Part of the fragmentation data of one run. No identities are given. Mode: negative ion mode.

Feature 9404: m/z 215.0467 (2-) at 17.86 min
strong, 15-100%: 125.872 182.859 157.863 | weak, 0-15%: 194.987 126.880 219.105 166.992 122.893 159.042 170.870 195.006 197.119 128.995 99.925

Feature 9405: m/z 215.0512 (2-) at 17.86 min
strong, 15-100%: 125.872 182.859 157.863 | weak, 0-15%: 194.988 126.880 166.992 170.871 219.105 159.042 122.894 128.996 219.081 186.898 195.006 60.583 197.118 116.995

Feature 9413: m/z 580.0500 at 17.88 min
strong, 15-100%: 580.050 | weak, 0-15%: 367.036 215.173 215.137 559.037 560.043 215.205 491.051 60.890 215.113 347.028 60.937 285.769 52.070 54.962 70.948 90.979

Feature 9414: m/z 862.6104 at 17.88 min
strong, 15-100%: 219.097 213.015 270.109 508.368 320.854 435.028 555.123 110.887 85.069

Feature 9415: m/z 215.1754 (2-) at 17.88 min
strong, 15-100%: 125.872 182.860 157.863 | weak, 0-15%: 194.987 126.880 166.992 122.894 128.995 170.870 60.938

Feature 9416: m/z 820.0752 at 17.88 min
strong, 15-100%: 820.075 219.114 219.089 | weak, 0-15%: 167.796

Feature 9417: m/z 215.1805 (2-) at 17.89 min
strong, 15-100%: 125.872 157.863 182.859 | weak, 0-15%: 194.987 126.880 166.992 219.097 170.871 122.893 159.042

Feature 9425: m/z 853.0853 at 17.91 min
strong, 15-100%: 215.763 853.087 215.788 | weak, 0-15%: 209.864 494.145 217.263 68.981

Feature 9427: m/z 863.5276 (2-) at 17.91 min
strong, 15-100%: 215.331 60.852 213.015 | weak, 0-15%: 118.188 230.237

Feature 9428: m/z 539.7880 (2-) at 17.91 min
strong, 15-100%: 146.938 218.993 60.588 219.018 102.948 280.869 190.928 174.879 82.461 87.752 113.889 244.664 346.157 61.936 57.035 95.879 52.294 68.902

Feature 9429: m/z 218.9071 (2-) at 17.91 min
strong, 15-100%: 160.841 174.990 158.893 201.835 129.866 198.999 170.987 198.982 178.992 142.898 157.884 159.893 175.037 127.869 202.886 190.991 60.586 184.876 186.888 | weak, 0-15%: 154.992 143.899 132.989 130.454

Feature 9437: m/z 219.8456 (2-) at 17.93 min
strong, 15-100%: 219.846 | weak, 0-15%: 160.842 129.867 202.887 201.835 159.894 184.876 143.899 201.879 158.885 187.888

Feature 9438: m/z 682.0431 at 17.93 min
strong, 15-100%: 453.034 682.043 213.015 215.934 143.011 | weak, 0-15%: 650.053 239.011 229.009 301.705 466.678 204.166 52.063 94.924

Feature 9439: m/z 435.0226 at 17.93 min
strong, 15-100%: 435.023 | weak, 0-15%: 415.023 219.006 347.012 327.007 395.003 367.020 345.018 328.983

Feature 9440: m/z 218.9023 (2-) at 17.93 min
strong, 15-100%: 160.842 174.990 201.834 129.867 198.981 158.893 127.869 199.000 142.898 184.877 202.887 159.893 201.880 170.986 175.037 190.992 178.993 128.870 186.888 157.884 | weak, 0-15%: 172.883 61.987 132.990 60.946 60.943 161.857 157.949 166.865

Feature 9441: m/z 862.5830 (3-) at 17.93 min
strong, 15-100%: 301.657 701.802 701.923

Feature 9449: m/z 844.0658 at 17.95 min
strong, 15-100%: 218.127 844.070 569.178 698.950 504.109 199.954 647.625 782.346 155.876

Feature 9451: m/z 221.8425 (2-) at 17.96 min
strong, 15-100%: 221.843 | weak, 0-15%: 162.839 176.837 203.832 204.883 215.958 215.985 161.894 145.898 203.875 184.876 186.873 202.887 160.886 141.867 189.889 201.880 219.846

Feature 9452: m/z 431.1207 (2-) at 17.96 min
strong, 15-100%: 231.075 199.038 173.058 431.115 | weak, 0-15%: 217.440 411.003 217.415 231.012 390.996 171.056 60.649 187.097 143.050 266.986 57.008 75.064 402.849 160.841 51.328 79.923

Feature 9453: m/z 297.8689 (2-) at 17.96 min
strong, 15-100%: 261.893 219.846 260.885 246.869 | weak, 0-15%: 217.419 125.872 112.985 228.903 242.919 297.870

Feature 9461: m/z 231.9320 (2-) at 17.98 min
strong, 15-100%: 175.942 99.925 115.920 187.942 127.870 186.934 116.928 143.952 100.933 142.944 129.936 84.938 144.923 159.859 | weak, 0-15%: 147.946 157.931 218.925 113.941 181.897 85.946 141.936 128.928 128.878 204.885 60.939 101.941 86.953 137.897 159.042 158.938 115.224 77.340 180.379 87.117

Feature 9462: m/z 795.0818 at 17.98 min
strong, 15-100%: 795.077 449.661 350.909 256.729

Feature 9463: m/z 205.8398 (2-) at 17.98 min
strong, 15-100%: 125.872 160.842 161.850 157.863 | weak, 0-15%: 205.841 174.860 123.877

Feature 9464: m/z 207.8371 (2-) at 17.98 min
strong, 15-100%: 127.870 125.873 162.839 163.847 159.860 | weak, 0-15%: 157.863 207.839 176.858 161.885 218.039

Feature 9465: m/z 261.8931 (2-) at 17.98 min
strong, 15-100%: 219.846 261.893 160.842 223.840 246.869 228.903 242.919 | weak, 0-15%: 210.892 224.909 220.854 218.020 202.887 99.925 225.838 225.798 243.809 184.876 279.857 153.868 201.835 218.045 60.619 162.839

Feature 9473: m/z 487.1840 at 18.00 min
strong, 15-100%: 259.107 73.040 487.183 | weak, 0-15%: 173.059 60.943 85.040 60.946 132.915

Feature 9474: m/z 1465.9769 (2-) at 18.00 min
strong, 15-100%: 219.080 219.105 179.697 225.581 1400.418 500.468 129.947 101.892 209.011

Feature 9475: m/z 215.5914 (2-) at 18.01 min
strong, 15-100%: 125.872 157.863 | weak, 0-15%: 126.880 182.860 170.870 194.987 122.893 219.088

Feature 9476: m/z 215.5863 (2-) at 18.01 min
strong, 15-100%: 125.872 157.863 | weak, 0-15%: 126.880 182.859 194.988 170.870 122.893

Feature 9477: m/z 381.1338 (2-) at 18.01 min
strong, 15-100%: 381.134 | weak, 0-15%: 216.389 154.053 240.067 208.075 216.416 340.987 60.712 361.000 300.987 352.983 320.996 209.001 120.715 174.047 62.236 56.379

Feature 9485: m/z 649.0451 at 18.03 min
strong, 15-100%: 649.046 435.023 | weak, 0-15%: 218.153 629.038 213.015 347.011 580.051 327.003 367.017 185.008 501.006 182.111

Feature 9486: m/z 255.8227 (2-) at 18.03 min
strong, 15-100%: 219.846 | weak, 0-15%: 112.985

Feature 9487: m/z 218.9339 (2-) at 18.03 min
strong, 15-100%: 160.842 174.990 201.835 129.867 198.999 159.893 198.982 158.892 178.992 127.869 202.887 157.884 61.987 170.987 132.990 175.037 184.877 190.992 142.898 60.936 | weak, 0-15%: 186.888 60.940 201.881 128.870 143.898

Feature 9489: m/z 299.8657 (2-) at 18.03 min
strong, 15-100%: 263.890 112.985 261.893 221.842 262.881 219.845 248.866 68.995 | weak, 0-15%: 260.885 246.869 217.378 299.867 217.403 242.920 187.941 243.929 127.869 228.902 279.855 102.928 125.872 211.938 99.925 162.840 194.402 122.639 60.646 118.923

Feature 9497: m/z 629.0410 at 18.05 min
strong, 15-100%: 629.039 | weak, 0-15%: 60.939 195.187 609.038 206.877 501.011 162.093

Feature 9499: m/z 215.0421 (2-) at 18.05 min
strong, 15-100%: 125.872 182.860 157.862 | weak, 0-15%: 194.987 126.880 166.992 122.893 170.871 219.098 159.042 128.995 195.006 186.897 219.124 60.584 61.987 99.925

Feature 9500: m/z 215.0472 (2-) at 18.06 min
strong, 15-100%: 125.872 182.859 157.863 | weak, 0-15%: 194.988 126.880 122.893 166.992 170.871 128.995 186.898 60.946 159.043 195.006 153.128 60.943 116.995

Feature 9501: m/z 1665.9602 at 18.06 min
strong, 15-100%: 301.710 712.237 370.487 163.174

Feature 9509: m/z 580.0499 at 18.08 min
strong, 15-100%: 580.050 | weak, 0-15%: 367.035 560.043 559.036 60.939 491.046 511.056

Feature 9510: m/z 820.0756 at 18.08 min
strong, 15-100%: 820.079 219.092 | weak, 0-15%: 266.735 727.537 400.362

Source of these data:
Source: Danio rerio
MS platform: Thermo Q Exactive HF-X Orbitrap
Preparation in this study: Whole zebrafish (4 weeks) homogenized in MTBE/methanol/water; upper phase dried, reconstituted in IPA. Reversed-phase C18 UPLC, Q Exactive, positive/negative switching, data-dependent MS/MS; LipidSearch.
Material: muscle
Time: 4 weeks
Method: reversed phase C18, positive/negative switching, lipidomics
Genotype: tango2 mutant
Sample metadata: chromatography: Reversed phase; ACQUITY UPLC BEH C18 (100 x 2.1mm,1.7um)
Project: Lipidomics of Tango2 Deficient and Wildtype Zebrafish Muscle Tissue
